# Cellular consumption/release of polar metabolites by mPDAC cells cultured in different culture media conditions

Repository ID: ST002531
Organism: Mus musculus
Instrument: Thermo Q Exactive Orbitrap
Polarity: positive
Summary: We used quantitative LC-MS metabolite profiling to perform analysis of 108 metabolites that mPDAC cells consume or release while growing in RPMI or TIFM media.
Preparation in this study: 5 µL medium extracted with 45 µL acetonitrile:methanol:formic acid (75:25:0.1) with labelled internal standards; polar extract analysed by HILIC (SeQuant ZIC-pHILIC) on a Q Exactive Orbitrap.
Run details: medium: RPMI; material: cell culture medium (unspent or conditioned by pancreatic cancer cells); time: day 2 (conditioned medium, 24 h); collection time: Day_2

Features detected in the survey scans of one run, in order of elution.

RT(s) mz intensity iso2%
395 99.431 1.1e5 -
395 74.189 1.1e5 -
395 89.217 1.1e5 -
395 85.182 1.1e5 -
395 85.171 1.0e5 -
396 159.551 3.7e5 -
396 331.223 3.6e5 -
396 195.122 2.9e5 -
396 400.245 2.4e5 -
396 662.501 2.1e5 -
396 444.271 1.8e5 -
396 168.775 1.7e5 -
396 341.048 1.6e5 -
396 469.817 1.6e5 -
396 165.626 1.6e5 -
396 188.472 1.5e5 -
396 162.562 1.4e5 -
396 119.329 1.4e5 -
396 107.608 1.4e5 -
396 287.220 1.3e5 -
396 256.782 1.3e5 -
396 109.809 1.3e5 -
396 108.151 1.3e5 -
396 237.908 1.2e5 -
396 88.803 1.2e5 -
396 210.113 1.2e5 -
396 88.810 1.1e5 -
396 85.261 1.0e5 -
396 85.190 9.8e4 -
397 168.139 2.7e5 -
397 425.302 2.5e5 -
397 350.418 2.5e5 -
397 276.091 2.0e5 -
397 177.070 1.8e5 -
397 294.449 1.7e5 -
397 92.482 1.6e5 -
397 753.779 1.6e5 -
397 75.032 1.5e5 -
397 117.451 1.4e5 -
397 115.618 1.4e5 -
